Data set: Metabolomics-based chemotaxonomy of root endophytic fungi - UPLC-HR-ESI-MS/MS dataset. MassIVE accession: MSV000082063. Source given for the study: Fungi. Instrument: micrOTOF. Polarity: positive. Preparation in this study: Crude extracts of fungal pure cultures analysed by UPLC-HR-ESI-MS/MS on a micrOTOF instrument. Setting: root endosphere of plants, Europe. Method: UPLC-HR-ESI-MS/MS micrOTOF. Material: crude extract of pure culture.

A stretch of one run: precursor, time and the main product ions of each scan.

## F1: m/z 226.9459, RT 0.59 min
96.0747 | 281
96.0809 | 263
97.9575 | 400
97.9638 | 899
97.9701 | 999
97.9764 | 681
97.9827 | 381
97.9890 | 182
98.9532 | 145
98.9595 | 200
100.0618 | 145
100.0682 | 245
100.0746 | 182
109.0673 | 154
109.0739 | 281
109.0805 | 227
116.9654 | 164
116.9723 | 236
116.9792 | 145
149.0152 | 191
149.0229 | 309
149.0307 | 218
162.0652 | 164
162.0732 | 363
162.0813 | 345
162.0894 | 182
175.0578 | 254
175.0662 | 272

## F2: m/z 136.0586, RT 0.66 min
125.0970 | 999

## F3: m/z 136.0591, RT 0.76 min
96.0311 | 389
96.0373 | 943
96.0435 | 999
96.0498 | 500

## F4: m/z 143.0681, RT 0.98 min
125.0970 | 999

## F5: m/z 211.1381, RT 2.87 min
97.0545 | 101
98.0392 | 174
98.0455 | 300
98.0518 | 617
98.0581 | 845
98.0644 | 664
98.0707 | 289
112.0253 | 141
114.0848 | 999
115.0501 | 199
121.0460 | 108
124.0338 | 106
133.0034 | 118
138.1201 | 508
139.1221 | 113
154.0734 | 413
167.0674 | 96
167.0921 | 111
179.0805 | 128
195.0865 | 493
196.0902 | 206

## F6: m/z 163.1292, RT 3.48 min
104.0458 | 829
109.0473 | 638
133.0180 | 999

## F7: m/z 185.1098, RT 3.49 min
95.0750 | 585
95.0812 | 755
95.0874 | 463
105.0654 | 536
106.0049 | 999
109.0473 | 536
109.1004 | 682
112.9886 | 658
119.0489 | 439
149.0384 | 779

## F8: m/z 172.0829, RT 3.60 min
104.0588 | 344
110.0311 | 410
111.0393 | 540
114.0170 | 410
115.0501 | 999
128.0407 | 573
129.0632 | 459
133.0620 | 524
134.9588 | 311
144.0490 | 262

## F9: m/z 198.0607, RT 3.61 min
95.0750 | 555
95.0812 | 621
96.0746 | 599
96.0809 | 577
97.0607 | 799
97.0670 | 577
108.0416 | 577
108.0878 | 710
111.0393 | 599
115.0433 | 733
115.0501 | 599
117.0547 | 621
117.0616 | 577
126.0721 | 666
126.9650 | 599
129.0415 | 666
129.0488 | 799
130.0463 | 621
130.0535 | 910
130.0608 | 999
130.0680 | 688
133.0839 | 577
133.0913 | 755
155.0603 | 577
155.0683 | 755
165.0378 | 666
165.0460 | 733
171.0476 | 599

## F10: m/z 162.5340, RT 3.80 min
103.0506 | 416
104.0523 | 583
107.0734 | 770
111.0126 | 603
119.0835 | 708
120.0836 | 395
124.0621 | 541
129.9015 | 645
130.0608 | 500
132.0748 | 520
148.1095 | 999

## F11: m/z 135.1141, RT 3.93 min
125.0970 | 999

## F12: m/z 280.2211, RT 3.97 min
105.0719 | 597
119.0835 | 463
121.1019 | 309
122.0963 | 248
126.0935 | 275
135.1211 | 248
144.0795 | 228
145.0952 | 563
147.1141 | 416
155.0603 | 255
159.1114 | 999
161.1205 | 550
162.1379 | 436
262.2042 | 818

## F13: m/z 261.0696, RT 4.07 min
95.9688 | 536
95.9751 | 560
97.9638 | 682
97.9701 | 755
107.0405 | 828
107.0471 | 560
111.0728 | 779
118.9311 | 804
118.9381 | 853
121.1019 | 585
130.0753 | 585
135.9344 | 658
135.9418 | 682
136.0751 | 585
145.0646 | 658
167.0674 | 682
167.0756 | 999
167.0838 | 707
176.0844 | 682
179.1059 | 731
188.0807 | 634
188.0894 | 634
199.0360 | 634
217.0411 | 658
217.0504 | 560
218.0527 | 560
227.1488 | 682
227.1584 | 853

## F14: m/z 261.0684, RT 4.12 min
95.0812 | 628
95.0874 | 902
95.0936 | 999
95.0998 | 660
97.9638 | 564
99.0353 | 660
99.0416 | 854
99.0479 | 516
102.1243 | 467
106.0703 | 548
106.0768 | 677
107.0800 | 532
107.0865 | 919
107.0931 | 822
109.0871 | 483
109.0938 | 919
109.1004 | 870
109.1070 | 516
111.0326 | 516
111.0393 | 967
111.0460 | 854
157.0595 | 532
157.0674 | 580
157.0754 | 548
160.1144 | 516
164.0276 | 693
164.0358 | 467
170.0440 | 500

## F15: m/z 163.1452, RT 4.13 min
95.0564 | 500
95.0626 | 710
95.0688 | 421
102.9733 | 421
102.9797 | 447
103.0506 | 500
103.0571 | 579
119.0697 | 447
119.0766 | 526
123.0244 | 579
123.0315 | 500
132.0310 | 762
132.0383 | 999
132.0456 | 631
155.8997 | 315

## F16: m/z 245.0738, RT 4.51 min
95.0750 | 789
95.0812 | 789
97.9575 | 824
97.9638 | 859
100.9660 | 789
100.9723 | 824
107.0405 | 683
107.0471 | 929
119.0835 | 876
119.0905 | 771
131.0768 | 841
131.0840 | 999
131.0913 | 876
131.0986 | 701
144.0947 | 648
145.0569 | 754
145.0646 | 771
149.0927 | 631
159.0714 | 736
159.0794 | 929
159.0874 | 789
169.0682 | 719
169.0764 | 754
171.0725 | 719
176.0086 | 683
182.0246 | 666
189.1186 | 701
189.1273 | 894

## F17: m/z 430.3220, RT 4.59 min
98.0958 | 163
98.1021 | 180
98.1084 | 176
110.0577 | 158
142.0740 | 176
142.0816 | 154
147.1141 | 172
154.1522 | 141
156.0901 | 176
156.0981 | 189
195.0954 | 150
257.0976 | 158
259.0667 | 141
301.1723 | 145
411.6615 | 440
411.6873 | 669
411.7646 | 299
427.2961 | 194
427.3092 | 220
428.2812 | 224
428.2944 | 489
428.3075 | 612
428.3207 | 436
428.3338 | 216
430.3209 | 999

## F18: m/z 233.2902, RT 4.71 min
95.0441 | 254
95.0502 | 250
95.0812 | 379
95.0874 | 435
95.0936 | 250
97.0294 | 263
97.0357 | 245
105.0654 | 857
107.0800 | 443
116.0605 | 327
117.0685 | 517
119.0835 | 891
128.0551 | 306
129.0632 | 620
131.0840 | 999
142.0740 | 370
143.0902 | 306
144.0871 | 314
145.0952 | 810
157.0913 | 233
159.1034 | 276

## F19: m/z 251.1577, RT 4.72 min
105.0654 | 999
107.0800 | 467
109.1004 | 161
111.0393 | 360
115.0501 | 161
119.0766 | 623
121.0669 | 199
125.0615 | 177
131.0840 | 376
133.0986 | 188
136.0900 | 156
142.9686 | 204
143.0750 | 199
145.0646 | 161
145.0952 | 596
147.1141 | 156
161.1205 | 156
164.0276 | 166
164.0602 | 166
165.0867 | 156

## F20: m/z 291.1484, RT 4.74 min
97.9952 | 523
104.9482 | 460
105.0654 | 507
105.0719 | 539
115.9442 | 555
115.9511 | 904
115.9579 | 619
117.0753 | 444
119.0766 | 619
119.0835 | 999
119.0905 | 936
119.0974 | 539
121.0949 | 523
121.1019 | 412
131.0768 | 507
131.0840 | 539
135.1211 | 460
144.9498 | 507
145.0952 | 444
162.0651 | 587
162.0732 | 428
167.0756 | 507
175.0998 | 523
175.1502 | 460
189.0836 | 428
189.0924 | 412
214.1131 | 444
289.0948 | 412

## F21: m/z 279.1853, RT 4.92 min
94.9760 | 165
95.0441 | 219
95.0502 | 256
95.0564 | 152
107.0602 | 201
109.0606 | 189
109.0672 | 152
117.0685 | 171
119.0835 | 158
119.0905 | 152
120.0906 | 158
121.0949 | 165
121.1019 | 158
135.0990 | 177
135.1064 | 219
136.1048 | 219
136.1122 | 177
144.9575 | 171
145.0952 | 183
147.1141 | 165
149.0074 | 311
149.0152 | 871
149.0229 | 999
149.0307 | 512
149.0384 | 177
151.1235 | 165
155.8839 | 219
173.0970 | 177

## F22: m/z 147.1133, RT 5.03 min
116.0537 | 999
116.0605 | 937

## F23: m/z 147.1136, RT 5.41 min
105.0654 | 749
105.0719 | 999
105.0784 | 571
117.0478 | 571
117.0547 | 928
117.0616 | 714

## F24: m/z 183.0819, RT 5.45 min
95.0688 | 271
95.0750 | 474
95.0812 | 372
97.9638 | 356
98.9531 | 813
98.9595 | 999
98.9658 | 593
100.0682 | 356
100.0745 | 390
102.1179 | 542
102.1243 | 914
102.1307 | 762
102.1371 | 305
107.0800 | 457
107.0865 | 491
111.0460 | 356
111.0527 | 322
115.0501 | 440
115.0569 | 542
117.0616 | 542
117.0684 | 576
129.0776 | 423
129.0848 | 508
132.0748 | 305
132.0821 | 322
133.0693 | 372
133.0766 | 423
181.1089 | 288

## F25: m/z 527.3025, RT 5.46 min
109.1004 | 191
121.0949 | 999
135.1137 | 215
140.1126 | 177
143.0978 | 483
145.0952 | 344
167.1249 | 244
175.0578 | 215
177.0887 | 201
183.0800 | 497
219.1702 | 191
228.0974 | 191
229.1056 | 191
254.1833 | 177
281.1698 | 201
411.6615 | 440
411.6873 | 440
411.7646 | 325

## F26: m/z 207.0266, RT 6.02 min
96.0871 | 562
96.0933 | 603
99.0479 | 624
99.0543 | 999
99.0606 | 666
107.0471 | 645
107.0537 | 708
109.0938 | 395
123.0878 | 500
125.9865 | 603
125.9936 | 500
128.0694 | 458
131.0695 | 603
131.0768 | 791
131.0840 | 500
133.0546 | 458
135.0768 | 416
136.0900 | 562
136.0974 | 666
147.1141 | 437
154.0497 | 479
154.0576 | 583
154.0655 | 562
154.0733 | 708
154.0812 | 479
157.0754 | 416
157.0833 | 624
169.0681 | 416

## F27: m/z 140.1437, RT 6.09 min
115.0433 | 567
115.0501 | 999
115.0569 | 729
115.0637 | 243

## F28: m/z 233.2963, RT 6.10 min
95.0812 | 311
95.0874 | 335
105.0654 | 999
119.0835 | 455
125.0615 | 221
129.0560 | 299
130.0753 | 281
131.0477 | 185
131.0913 | 191
133.0986 | 437
142.0740 | 299
143.0978 | 197
147.0294 | 311
157.0594 | 227
158.0557 | 180
161.1286 | 257
171.0974 | 317
175.0746 | 180

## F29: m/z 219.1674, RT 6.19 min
95.0750 | 230
95.0812 | 185
105.0654 | 999
106.0637 | 158
107.0865 | 452
119.0766 | 529
120.0906 | 167
121.0949 | 448
123.1160 | 185
129.0632 | 262
133.0619 | 321
133.0912 | 185
135.1137 | 140
145.0951 | 149
149.0927 | 384
158.1116 | 217
160.1224 | 145
191.0010 | 212

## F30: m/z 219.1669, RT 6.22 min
95.0750 | 338
95.0812 | 601
95.0874 | 458
105.0328 | 240
105.0654 | 999
107.0865 | 939
115.0569 | 240
119.0835 | 593
120.0975 | 496
121.0669 | 390
129.0632 | 300
131.0840 | 579
133.0619 | 248
133.0986 | 338
148.1172 | 233
157.0913 | 225
161.0480 | 413
171.1140 | 225
190.9922 | 293
201.1111 | 225

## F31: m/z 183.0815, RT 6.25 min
99.0543 | 310
99.0606 | 225
102.1307 | 999
109.0938 | 295
126.0649 | 520
127.0366 | 366
128.9550 | 464

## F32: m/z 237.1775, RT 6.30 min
95.0750 | 255
95.0812 | 398
95.0874 | 436
95.0936 | 376
95.0998 | 270
102.1243 | 999
105.0654 | 729
107.0799 | 969
109.1004 | 248
113.9627 | 285
119.0905 | 503
120.0767 | 338
123.1089 | 338
130.0753 | 548
131.0840 | 360
133.0986 | 496
135.1137 | 473
156.0822 | 376
178.0705 | 255
187.1499 | 300

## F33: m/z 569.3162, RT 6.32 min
106.0834 | 409
109.0938 | 431
109.1004 | 386
112.1194 | 352
133.0986 | 363
155.1236 | 534
155.1315 | 783
155.1394 | 624
161.1286 | 465
161.1366 | 556
161.1447 | 375
165.1602 | 420
169.0434 | 363
169.0516 | 363
201.0751 | 363
201.0841 | 431
273.2185 | 352
307.1534 | 386
325.1519 | 477
325.1633 | 477
343.1567 | 363
343.1685 | 601
343.1803 | 431
354.1017 | 375
411.6615 | 999
411.6872 | 863
411.7646 | 545
507.2613 | 352

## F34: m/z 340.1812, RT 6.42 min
99.0100 | 318
102.1243 | 454
105.0654 | 999
109.0208 | 307
109.0407 | 363
125.0970 | 409
134.0087 | 363
135.0768 | 783
142.9914 | 363
144.1100 | 431
157.0992 | 454
179.0974 | 352
184.0696 | 386
199.1435 | 511
203.0793 | 386
227.1200 | 375
237.1147 | 454
239.1434 | 363
247.1548 | 352
254.1630 | 318
276.1447 | 340

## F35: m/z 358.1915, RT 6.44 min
95.0812 | 861
95.0874 | 775
107.0799 | 775
107.0865 | 723
108.0812 | 740
108.0878 | 637
123.0455 | 999
123.0526 | 861
123.1160 | 775
131.0768 | 947
131.0840 | 758
135.0399 | 603
159.1114 | 603
168.0539 | 913
168.0622 | 758
169.0929 | 827
169.1012 | 620
170.0854 | 706
170.0937 | 930
170.1020 | 637
183.1230 | 861
183.1316 | 775
202.0850 | 603
202.0940 | 620
215.1645 | 620
253.1414 | 672
296.1674 | 689
296.1783 | 689

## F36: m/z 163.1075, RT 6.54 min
105.0458 | 640
106.0310 | 640
108.0548 | 487
116.0468 | 692
120.0488 | 461
131.0477 | 410
146.0760 | 794
149.0694 | 999
151.0611 | 743
155.8997 | 410

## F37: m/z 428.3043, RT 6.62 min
95.0750 | 658
95.0812 | 979
95.0874 | 838
107.0799 | 889
107.0865 | 786
109.0672 | 586
114.0780 | 586
114.0848 | 999
114.0916 | 999
119.0835 | 619
145.0875 | 651
145.0951 | 954
145.1028 | 979
145.1104 | 632
147.1064 | 664
147.1141 | 864
191.0888 | 658
191.0976 | 864
191.1064 | 651
211.1404 | 748
211.1496 | 651
213.1198 | 696
215.1365 | 857
215.1458 | 902
225.1145 | 599
253.1616 | 593
411.6615 | 619
411.6872 | 702

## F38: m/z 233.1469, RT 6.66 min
95.0812 | 254
95.0874 | 295
103.0570 | 285
105.0654 | 777
107.0537 | 254
107.0799 | 280
117.0616 | 440
127.0509 | 295
128.0550 | 999
129.0560 | 445
129.0776 | 409
131.0840 | 357
132.0529 | 274
135.1137 | 285
143.0826 | 285
144.0642 | 331
145.0569 | 233
145.1028 | 673
155.0524 | 238
155.0761 | 388
158.0557 | 238
172.0791 | 248

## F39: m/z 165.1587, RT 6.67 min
103.0506 | 605
107.0537 | 999
139.0471 | 787

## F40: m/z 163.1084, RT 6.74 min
117.0616 | 999
129.0632 | 757
132.0748 | 454
141.0614 | 575

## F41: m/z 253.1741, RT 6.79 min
95.0750 | 357
95.0812 | 834
95.0874 | 999
95.0936 | 761
95.0998 | 370
99.0353 | 291
99.0416 | 417
99.0479 | 271
105.0654 | 609
107.0865 | 470
109.0606 | 675
109.0938 | 404
110.0777 | 238
117.0616 | 344
119.0835 | 569
121.1088 | 284
131.0767 | 701
133.0986 | 893
135.0768 | 238
137.0994 | 450
191.1064 | 271

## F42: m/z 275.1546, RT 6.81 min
95.0750 | 265
95.0812 | 316
95.0874 | 179
105.0719 | 282
107.0865 | 658
109.1004 | 384
119.0835 | 171
120.9412 | 290
121.1018 | 222
135.1137 | 999
136.1196 | 196
141.0614 | 188
152.0540 | 222
183.0886 | 307
203.2061 | 256
247.0750 | 205
272.2116 | 196

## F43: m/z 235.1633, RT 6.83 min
95.0750 | 441
95.0812 | 685
95.0874 | 540
95.0936 | 215
102.1243 | 999
105.0654 | 511
107.0799 | 325
109.1004 | 447
110.0710 | 186
116.0536 | 209
118.0669 | 215
119.0835 | 871
121.1018 | 290
133.0986 | 244
145.1028 | 192
147.1141 | 232
157.0594 | 192
159.1114 | 587
170.1102 | 186

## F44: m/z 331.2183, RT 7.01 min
95.0440 | 431
95.0502 | 343
95.0812 | 392
95.0874 | 343
97.0920 | 715
97.0982 | 999
97.1045 | 754
97.1107 | 372
105.0654 | 666
105.0719 | 598
113.0966 | 392
119.0766 | 421
119.0835 | 470
121.0949 | 558
121.1018 | 568
131.0767 | 431
131.0840 | 754
131.0913 | 637
133.0986 | 431
133.1059 | 392
142.0740 | 627
142.0815 | 500
161.0883 | 490
161.0963 | 401
173.0301 | 401
189.0836 | 470
189.0924 | 401
211.1311 | 362

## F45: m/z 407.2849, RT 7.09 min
102.1243 | 475
109.1070 | 966
119.0766 | 450
121.1018 | 516
145.0951 | 893
147.1141 | 655
149.0849 | 442
155.0761 | 450
157.0992 | 852
169.1012 | 999
171.1140 | 950
181.0918 | 475
193.0957 | 450
197.1321 | 450
198.0963 | 516
207.1085 | 909
209.1242 | 491
211.1403 | 483
221.1207 | 696
249.1558 | 622
251.1748 | 475

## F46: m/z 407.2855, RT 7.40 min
107.0799 | 426
107.0865 | 497
107.0931 | 342
109.1004 | 333
119.0835 | 329
145.0951 | 324
173.0886 | 431
173.0970 | 431
181.1003 | 302
183.1144 | 342
195.1042 | 382
195.1131 | 351
199.1077 | 306
201.1111 | 338
201.1201 | 346
211.1311 | 351
211.1403 | 377
248.1443 | 386
248.1543 | 320
249.1157 | 293
249.1257 | 302
281.1378 | 373
291.2043 | 311
293.1584 | 338
293.1693 | 737
293.1801 | 999
293.1910 | 773
293.2019 | 440

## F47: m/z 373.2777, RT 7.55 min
107.0865 | 508
121.1018 | 408
131.0840 | 400
135.1285 | 266
157.0913 | 533
183.1058 | 450
191.1064 | 458
196.1169 | 266
209.1241 | 999
211.1403 | 949
218.0996 | 300
221.1396 | 366
247.1349 | 416
248.1443 | 466
288.1776 | 366
343.2626 | 258

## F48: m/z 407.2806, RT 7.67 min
95.0750 | 473
95.0812 | 789
95.0874 | 661
102.1243 | 691
102.1307 | 631
107.0799 | 736
107.0865 | 834
107.0931 | 473
123.0737 | 428
143.0750 | 413
147.1141 | 443
155.0761 | 443
155.0840 | 699
155.0919 | 639
157.0833 | 413
157.0913 | 826
157.0992 | 999
157.1072 | 646
185.1223 | 503
197.1232 | 443
197.1321 | 563
222.1134 | 443
223.1084 | 413
225.1526 | 473
241.1511 | 496
241.1610 | 466
247.1349 | 668
247.1449 | 683

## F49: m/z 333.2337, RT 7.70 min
105.0589 | 396
107.0668 | 465
117.0684 | 317
119.0835 | 791
121.0948 | 297
123.0807 | 356
131.0767 | 495
133.0986 | 761
142.0740 | 396
145.0951 | 415
149.0539 | 425
159.1034 | 742
163.0692 | 534
165.0378 | 366
171.1140 | 376
173.1220 | 999
175.0998 | 356
186.0914 | 307
201.1111 | 455
203.1065 | 356

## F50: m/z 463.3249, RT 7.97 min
95.0750 | 592
95.0812 | 999
95.0874 | 995
95.0936 | 639
105.0654 | 463
105.0719 | 403
107.0799 | 424
109.0937 | 472
109.1004 | 454
125.1254 | 660
125.1325 | 639
131.0767 | 566
131.0840 | 643
135.1063 | 476
135.1137 | 686
135.1211 | 561
137.1291 | 493
147.0987 | 609
147.1064 | 780
147.1141 | 506
187.1064 | 442
187.1151 | 493
243.1277 | 536
243.1376 | 424
285.1668 | 515
285.1775 | 450
399.3204 | 476
411.6872 | 412

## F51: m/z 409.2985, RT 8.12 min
95.0812 | 826
95.0874 | 999
95.0936 | 591
102.1243 | 486
105.0654 | 842
107.0865 | 811
119.0835 | 434
131.0840 | 466
157.0992 | 722
175.1082 | 466
175.1418 | 612
195.1042 | 460
221.1207 | 617
249.1557 | 962
251.1647 | 570
265.1536 | 920
267.1637 | 534
277.2010 | 439
283.1648 | 931
284.1595 | 580
391.2644 | 429
391.2896 | 476
392.2827 | 513
